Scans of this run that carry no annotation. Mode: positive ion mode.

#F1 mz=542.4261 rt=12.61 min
83.022 12
86.936 17
89.078 93
97.103 18
100.092 14
100.868 32
111.037 25
123.118 13
125.156 15
126.967 21
133.056 100
141.987 18
155.114 12
164.984 13
177.028 51
184.057 43
185.050 19
202.097 14
216.132 63
221.193 15
227.250 13
239.063 47
266.940 13
279.299 25
283.109 13
286.279 13
326.829 15
327.161 70
328.219 44
345.105 12
391.847 14
446.378 17
453.306 12
471.119 16
510.085 16
524.392 36

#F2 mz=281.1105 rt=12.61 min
42.924 3
54.952 7
56.976 24
60.911 16
67.047 3
69.016 40
71.014 6
72.943 6
80.979 9
83.043 18
85.065 16
87.099 4
90.999 14
95.066 4
97.068 3
99.049 6
105.082 2
107.142 69
109.035 5
111.025 12
113.032 4
117.062 3
119.073 10
121.098 3
123.140 3
129.062 8
133.080 31
135.067 100
147.064 4
149.071 2
151.062 4
162.943 2
164.997 3
225.056 2
265.040 3
266.999 6

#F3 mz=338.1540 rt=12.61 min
54.995 8
56.955 8
58.007 14
58.933 17
81.007 42
84.016 46
85.051 13
95.106 10
101.027 43
102.075 17
111.018 13
123.047 52
123.942 38
138.015 100
139.034 9
143.171 50
145.008 30
150.893 9
159.016 25
195.144 7
202.089 69
216.183 17
222.244 7
227.101 11
229.218 7
233.234 7
242.110 12
245.189 7
248.967 9
282.330 11
284.223 8
285.165 14
297.181 7
320.137 31
321.134 13
324.388 9

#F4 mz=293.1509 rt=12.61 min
57.052 25
59.033 1
69.005 1
95.103 1
97.066 1
101.078 5
102.014 2
123.057 7
124.052 4
134.122 1
135.161 1
137.146 2
147.098 1
149.844 1
156.918 3
161.067 30
163.010 2
164.115 3
165.007 18
171.035 4
175.147 7
179.004 7
181.883 1
188.030 1
193.130 2
198.148 1
202.095 1
203.052 26
221.109 100
234.215 3
236.106 5
238.093 3
249.245 1
259.264 1
276.293 2
277.185 6

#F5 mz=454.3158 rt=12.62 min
56.020 4
81.027 3
89.072 6
97.003 3
100.089 16
102.121 4
111.107 3
121.120 3
121.863 3
123.126 4
123.985 2
133.069 5
135.998 3
138.143 14
142.058 61
145.109 3
151.021 5
156.155 46
164.008 4
169.990 3
174.149 6
195.053 19
239.110 9
281.210 9
285.177 3
314.101 9
341.086 3
354.310 100
394.132 2
401.225 3
419.366 3
436.190 6

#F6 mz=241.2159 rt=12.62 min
54.892 100
67.041 30
69.025 84
71.054 48
81.112 67
83.048 81
93.118 22
95.104 69
97.113 74
99.005 28
105.075 84
107.041 53
109.059 83
111.081 36
113.063 23
121.083 81
123.123 44
125.088 20
135.136 59
137.160 20
141.160 26
145.116 20
153.122 28
154.916 18
157.055 35
158.928 20
167.059 35
171.122 27
183.904 19
185.098 55
194.910 25
195.245 21
196.835 26
199.087 45
213.158 47
223.003 63

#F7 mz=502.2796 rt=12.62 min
88.066 100
89.070 22
119.056 23
120.143 7
120.973 29
123.069 5
135.023 3
136.078 4
148.915 11
165.040 3
166.977 6
195.089 3
211.069 3
213.114 3
216.036 3
239.028 4
281.070 6
285.139 2
299.042 29
344.681 2
345.090 6
358.832 3
359.259 3
370.949 3
408.784 3
409.158 23
412.887 2
415.102 19
416.257 4
425.309 3
439.110 2
443.098 3
467.227 5
471.188 3
475.293 3
485.103 3

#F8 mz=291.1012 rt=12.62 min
57.051 12
70.911 11
73.929 8
80.966 6
83.038 5
89.110 6
95.127 13
109.051 6
110.042 7
120.985 100
122.009 49
123.102 22
124.037 13
135.083 8
143.136 9
147.085 6
147.903 7
149.038 18
159.014 6
166.054 6
168.024 5
176.037 5
176.941 6
180.859 5
182.168 5
185.138 7
196.882 8
197.224 13
198.159 51
198.960 6
213.955 8
246.060 6
250.004 6
255.994 8
257.249 7
274.256 15

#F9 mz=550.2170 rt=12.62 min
72.992 12
92.952 13
149.014 33
167.057 24
167.971 16
168.933 24
188.993 24
221.068 49
221.981 92
223.020 70
224.051 42
224.979 35
225.793 22
226.145 23
227.059 36
228.061 19
239.043 100
240.123 56
241.029 44
242.199 32
288.011 12
295.245 12
296.169 31
297.013 15
298.150 25
298.946 15
300.021 25
301.019 39
301.967 34
355.060 11
370.134 29
370.974 25
371.303 11
372.010 18
372.335 35
535.133 38

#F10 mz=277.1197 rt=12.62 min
57.031 55
80.966 8
83.114 4
85.049 4
95.112 7
105.113 4
107.124 7
109.073 8
121.126 4
123.020 7
129.000 5
133.092 19
134.993 4
137.050 20
145.025 4
147.102 5
151.155 5
156.982 14
159.011 11
160.988 15
164.997 29
171.099 13
175.001 11
177.045 5
179.021 14
183.121 7
193.125 20
203.014 5
213.111 4
217.217 7
221.118 100
231.155 6
235.166 57
241.217 4
249.143 7
259.297 12

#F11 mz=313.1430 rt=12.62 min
55.918 15
56.993 38
68.980 19
71.073 36
81.014 47
82.036 18
84.935 12
91.024 69
92.082 50
93.064 22
97.094 43
98.989 11
105.097 18
109.108 22
111.015 12
121.138 45
123.074 18
130.982 13
133.064 22
139.085 88
145.043 13
146.968 14
148.998 100
149.937 24
151.014 26
185.034 23
187.080 58
193.087 11
203.132 70
225.127 25
226.193 47
227.006 24
255.113 21
269.001 17
273.108 14
297.049 15

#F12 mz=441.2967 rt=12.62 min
71.083 1
99.098 51
107.060 2
108.970 1
119.018 100
120.112 1
120.954 2
123.036 4
127.091 2
133.103 4
135.056 7
136.991 1
181.053 1
184.055 3
185.107 1
199.028 1
203.123 1
217.239 1
352.183 13
367.035 1
395.185 1
423.288 1

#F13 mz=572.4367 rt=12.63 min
71.050 5
73.059 6
84.992 8
89.018 29
97.101 6
115.049 5
123.032 19
133.093 100
139.028 5
155.010 8
177.089 26
183.837 7
185.223 5
220.994 10
239.058 9
242.196 6
254.998 5
259.266 5
283.173 9
284.100 6
311.184 6
371.393 9
375.377 6
377.200 7
383.231 77
428.833 9
431.052 6
438.086 19
439.945 5
452.266 6
468.276 12
478.383 5
499.978 6
537.272 9
554.370 6
555.392 8

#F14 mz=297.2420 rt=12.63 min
54.955 9
56.988 16
69.011 6
70.942 6
73.018 7
81.067 9
83.003 6
85.067 4
91.066 6
93.095 5
95.091 11
97.081 6
106.108 4
109.112 7
110.940 3
121.160 8
122.929 5
124.979 4
133.099 91
134.054 100
149.028 5
172.996 4
178.861 3
211.795 3
216.062 4
226.007 6
226.915 8
228.063 11
241.890 5
263.204 5
267.786 3
269.941 4
280.191 19
281.202 5
281.828 5
284.059 6

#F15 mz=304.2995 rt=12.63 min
56.908 7
58.002 7
69.023 14
70.900 10
81.056 10
83.070 9
85.004 8
91.023 17
92.123 9
95.057 15
105.075 8
107.121 13
109.046 20
110.997 19
112.034 13
121.031 19
135.013 19
137.146 8
145.027 10
161.123 9
164.008 100
164.982 15
189.125 9
193.152 8
196.938 9
199.183 8
202.042 7
213.224 20
227.161 9
231.057 8
241.188 9
245.189 16
259.223 23
263.132 10
269.049 8
287.200 17

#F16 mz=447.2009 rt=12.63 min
56.986 14
71.076 15
72.967 8
81.105 3
84.964 17
91.068 13
99.070 14
100.049 4
119.084 28
120.122 9
123.122 3
128.939 3
133.045 29
134.180 3
136.036 9
148.999 100
150.915 3
164.952 3
167.015 17
169.019 3
223.257 2
225.213 4
226.973 4
281.078 3
331.065 3
343.055 6
358.849 8
359.194 3
359.724 3
360.101 2
360.420 4
361.082 34
390.870 3
391.214 3
401.179 4
429.124 6

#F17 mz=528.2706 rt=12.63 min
56.955 8
58.976 8
71.005 8
81.041 7
85.091 13
88.066 8
89.020 41
99.121 5
112.971 5
114.043 100
117.138 5
118.986 31
123.022 5
133.078 43
135.156 6
142.910 6
147.188 6
177.106 26
195.048 5
226.983 4
284.227 5
291.175 5
319.112 5
326.901 5
327.331 5
331.067 27
354.005 4
363.062 6
363.955 6
387.293 27
402.416 8
406.217 4
412.848 5
427.305 5
510.417 5
511.558 11

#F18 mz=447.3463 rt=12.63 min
68.919 3
99.032 1
110.986 1
119.059 5
120.050 1
129.170 5
133.078 100
133.985 1
135.072 2
147.078 4
148.980 6
149.996 2
150.981 9
279.109 17
297.119 15
361.970 2

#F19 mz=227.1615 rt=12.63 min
54.938 100
57.002 6
67.034 2
69.081 7
71.025 2
73.001 18
81.091 4
83.057 44
84.969 4
90.998 1
93.075 3
95.033 7
97.116 4
99.096 2
100.107 2
107.070 6
109.011 8
111.025 2
121.094 7
123.159 5
125.097 2
135.083 5
141.025 3
143.057 1
149.000 5
151.021 3
153.002 3
163.076 2
168.870 2
169.182 2
170.999 4
184.110 2
185.006 2
191.097 1
199.068 3
209.103 7

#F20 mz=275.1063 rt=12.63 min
56.987 9
69.055 4
71.031 6
81.046 6
83.060 7
85.036 6
89.050 4
95.058 9
97.096 3
105.042 100
107.104 5
109.112 5
121.050 6
123.158 5
131.003 3
133.089 5
134.967 4
147.036 4
149.093 4
159.103 3
160.976 4
163.177 3
168.963 4
173.061 5
175.063 15
187.158 5
190.978 3
197.026 50
199.145 5
201.028 5
205.145 5
216.987 2
219.054 5
229.174 4
257.216 17
275.103 90

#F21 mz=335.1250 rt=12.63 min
58.017 2
59.948 2
70.918 2
81.010 4
86.099 2
95.069 2
96.991 3
101.009 2
109.075 3
121.850 2
123.086 15
124.028 30
133.093 2
136.043 100
149.082 4
149.944 5
150.989 6
161.163 3
161.963 6
163.920 2
170.963 2
184.026 3
195.007 2
203.108 4
214.182 2
221.195 2
236.074 3
241.901 5
242.236 3
277.088 2
290.320 4
292.109 2
295.057 21
301.221 2
318.210 7
318.905 8

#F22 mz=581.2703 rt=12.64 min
69.022 9
85.057 4
91.081 5
99.042 4
105.043 8
106.127 13
110.992 6
117.952 15
119.133 100
122.051 3
122.961 4
129.020 9
133.039 20
134.008 10
135.106 27
147.041 14
149.005 13
149.987 6
251.277 3
265.858 4
266.234 3
268.076 17
278.953 3
281.110 4
283.923 14
284.305 6
297.237 3
430.069 25
439.215 3
463.296 3
486.284 3
505.265 4
525.268 3
563.181 5
563.816 4
564.421 4

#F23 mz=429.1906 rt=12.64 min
56.949 3
69.041 2
71.070 4
72.057 2
73.037 12
74.974 2
91.059 8
97.068 3
98.939 29
111.063 2
119.062 55
121.149 3
123.051 2
129.038 3
133.123 100
135.022 5
139.055 6
140.155 4
147.071 3
149.002 11
151.020 3
167.102 8
185.075 4
186.112 4
203.164 17
204.054 17
205.205 9
208.896 12
279.166 3
325.047 5
340.914 10
343.029 2
358.362 2
358.963 52
393.202 2
411.205 6

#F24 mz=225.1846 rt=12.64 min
54.929 100
66.894 3
68.948 5
70.986 3
78.983 14
81.086 40
83.060 6
85.009 4
91.004 3
92.976 2
95.114 8
97.062 5
99.034 5
100.055 2
105.001 64
107.131 3
109.069 7
111.124 2
119.028 4
121.046 2
123.095 7
125.064 2
133.112 2
135.107 2
137.107 4
141.096 3
146.975 10
149.090 2
151.030 3
152.878 2
165.077 7
169.082 4
197.129 14
206.979 3
209.005 7
210.088 2

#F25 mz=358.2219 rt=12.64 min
54.925 7
56.947 2
59.976 1
81.055 2
85.029 6
99.105 100
107.086 1
122.983 1
135.103 6
161.027 12
191.049 61
221.104 1
225.042 5
258.102 1
267.144 1
269.109 14
277.229 1
281.154 3
299.192 2

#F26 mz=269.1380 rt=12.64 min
54.930 73
56.930 84
69.086 43
70.096 29
70.979 38
81.021 22
83.093 28
83.963 24
88.057 17
91.048 56
95.044 30
96.095 17
97.014 33
99.084 100
100.026 75
104.934 20
107.003 17
109.105 28
119.015 91
123.111 38
124.152 18
135.133 25
137.162 27
138.155 16
150.140 22
150.973 26
157.148 19
158.139 51
161.037 17
164.112 21
207.101 17
210.127 48
213.836 16
242.181 20
252.119 29
252.956 20

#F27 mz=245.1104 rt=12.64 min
54.909 24
55.904 7
57.030 11
69.011 7
72.984 8
81.041 12
83.011 18
83.985 14
95.045 11
97.074 7
99.057 18
105.012 9
107.029 8
109.037 7
115.026 10
123.104 11
133.016 14
135.158 6
145.000 29
149.086 9
157.095 6
158.997 8
161.037 28
163.036 41
171.078 22
185.113 11
187.224 7
189.080 100
199.025 9
202.203 6
202.960 13
203.931 24
204.241 18
217.033 35
221.951 6
227.138 27

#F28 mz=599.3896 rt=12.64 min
102.041 22
123.138 77
124.103 11
133.099 20
137.949 13
153.126 9
160.086 12
166.090 11
168.039 14
184.115 75
215.833 21
216.146 58
285.169 24
293.129 14
298.216 100
312.282 18
328.378 10
350.787 12
364.089 9
385.256 68
400.256 10
407.112 15
411.325 10
416.147 12
433.924 11
437.073 17
487.180 18
499.307 23
507.125 13
510.441 19
517.372 9
525.234 18
528.300 13
553.488 17
563.308 10
581.359 22

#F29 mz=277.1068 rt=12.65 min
56.964 12
58.965 2
61.044 2
68.979 3
81.016 3
83.086 3
85.041 1
87.076 3
95.063 2
109.019 2
111.056 1
121.093 1
123.087 2
129.083 2
133.083 5
134.949 1
136.991 2
148.971 100
151.051 1
167.049 2
195.041 2
219.051 2
223.028 2
261.053 1

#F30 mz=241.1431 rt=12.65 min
54.904 58
56.951 100
66.926 18
68.999 65
71.023 26
81.028 45
83.102 67
85.060 24
90.976 15
92.955 22
95.056 61
97.092 37
99.031 20
100.101 18
105.020 25
107.119 26
108.985 45
111.116 18
121.049 48
123.038 31
125.115 18
135.151 26
139.082 18
141.130 15
143.144 14
149.193 17
157.073 25
158.967 24
167.108 16
170.939 19
181.048 27
185.161 24
195.059 19
196.901 16
199.018 21
223.102 56

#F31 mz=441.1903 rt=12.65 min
57.069 1
69.040 1
71.035 1
83.093 1
98.982 34
102.020 1
119.122 100
120.097 3
122.999 3
127.040 3
133.140 4
135.118 3
174.954 1
181.138 1
183.918 2
197.086 1
199.064 1
201.128 1
202.075 1
352.077 12
381.253 1
423.105 2

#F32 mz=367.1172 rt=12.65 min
56.950 23
59.023 53
73.088 11
83.077 11
85.017 23
96.873 12
98.900 12
105.032 18
109.105 16
119.040 11
121.066 18
123.030 26
133.121 35
144.980 14
163.059 12
164.970 16
197.040 31
201.112 15
203.084 75
207.244 12
226.094 56
243.102 12
243.978 100
245.069 13
264.843 13
288.914 11
289.955 13
293.069 22
305.181 14
307.129 40
309.132 17
311.231 12
321.118 24
339.187 18
348.958 11
349.331 17

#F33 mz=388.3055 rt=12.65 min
56.908 10
71.038 16
73.013 6
83.042 8
84.099 3
85.028 11
90.981 4
101.035 17
111.024 42
119.018 3
123.118 8
129.128 68
142.957 4
147.009 35
149.103 4
174.924 17
175.960 9
202.057 15
213.165 3
216.110 4
221.982 3
227.034 11
227.905 4
231.061 4
241.116 3
242.212 3
275.144 9
276.007 10
284.886 10
285.238 4
311.359 3
331.139 26
332.076 100
354.966 11
370.186 3
371.194 3

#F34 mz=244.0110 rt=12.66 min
54.993 80
57.014 4
57.979 5
61.994 2
69.011 4
70.916 2
73.021 20
81.062 4
83.105 100
83.988 2
95.025 3
97.013 2
102.093 9
102.930 3
112.026 12
113.939 2
120.996 4
123.162 3
129.889 5
131.961 6
134.145 3
135.131 3
141.156 3
141.981 3
143.851 2
158.001 5
159.972 31
161.889 3
163.027 2
170.081 2
180.192 4
187.973 4
213.969 4
215.979 12
226.069 11
233.978 3

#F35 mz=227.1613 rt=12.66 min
54.938 100
55.938 51
56.988 16
58.921 3
59.977 18
66.971 16
68.977 14
71.046 9
72.960 29
83.064 42
83.992 26
84.968 5
86.095 3
87.113 4
92.974 4
95.115 45
95.945 4
99.080 4
107.056 3
109.042 25
110.127 3
111.113 5
119.068 6
121.016 5
123.091 6
124.110 4
128.080 6
133.070 6
142.122 4
150.143 4
154.068 6
175.140 5
182.206 3
193.059 4
200.177 10
210.046 9

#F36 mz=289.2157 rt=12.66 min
54.936 18
56.965 24
71.028 19
81.030 27
85.024 38
95.081 25
97.088 21
99.042 76
105.014 21
111.039 22
116.039 39
117.045 26
119.109 23
121.105 55
123.062 18
133.129 19
139.011 15
145.155 22
147.048 17
148.001 30
151.145 14
161.052 21
163.116 19
165.977 18
171.179 18
172.992 22
175.112 31
177.085 19
201.196 18
211.194 19
215.252 26
229.107 23
231.156 19
233.127 20
243.302 31
271.291 100

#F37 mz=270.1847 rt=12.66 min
54.929 46
56.962 40
70.929 25
81.038 14
85.075 19
88.050 9
91.030 13
95.105 25
96.876 10
98.013 7
99.071 100
100.026 34
104.980 18
109.022 18
110.928 8
119.064 53
120.991 9
123.024 10
124.099 10
135.050 12
136.027 7
137.167 10
142.064 7
150.053 8
153.152 8
158.127 16
193.158 9
195.055 10
196.051 9
210.208 10
214.047 7
224.280 7
228.012 15
235.299 7
242.236 10
255.049 7

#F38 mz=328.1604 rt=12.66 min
54.926 5
57.019 12
68.927 5
71.097 5
81.017 12
83.030 6
85.095 9
91.025 11
95.040 6
98.969 26
109.108 5
120.982 6
123.122 14
143.102 8
153.015 4
154.008 5
191.112 4
202.050 8
216.236 5
221.085 66
224.781 6
225.189 27
226.772 4
227.136 9
228.948 4
230.146 4
232.977 9
233.933 8
238.262 6
239.060 100
247.089 5
251.059 4
251.854 4
275.170 4
293.347 6
310.261 5

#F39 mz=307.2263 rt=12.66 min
55.080 8
57.069 31
58.942 94
69.011 13
83.078 13
95.070 23
96.883 8
99.084 17
107.086 13
109.012 32
111.094 16
119.017 17
121.094 100
123.095 18
132.928 16
133.970 16
135.058 16
137.043 15
148.901 12
151.137 12
159.109 11
164.961 11
175.157 9
177.098 17
187.227 15
201.026 8
213.056 35
219.200 12
229.157 10
232.969 9
243.130 12
246.982 13
251.141 10
261.174 11
271.089 14
289.093 23

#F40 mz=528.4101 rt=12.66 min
56.948 20
71.020 22
72.984 10
85.059 34
86.930 19
89.068 76
96.968 10
106.945 8
111.123 10
114.149 100
117.148 10
119.103 33
123.093 14
133.076 75
135.159 19
142.059 7
149.008 9
177.172 11
185.099 9
202.068 7
221.254 18
242.872 7
283.212 8
307.046 7
327.243 13
330.985 23
331.318 22
379.990 11
387.278 31
388.309 7
428.359 8
437.064 7
457.470 23
492.306 9
510.307 7
511.372 21

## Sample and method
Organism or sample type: Homo sapiens
Mass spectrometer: Orbitrap Eclipse
Material: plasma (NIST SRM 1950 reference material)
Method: MS/MS in quadrupole linear ion trap
Dataset: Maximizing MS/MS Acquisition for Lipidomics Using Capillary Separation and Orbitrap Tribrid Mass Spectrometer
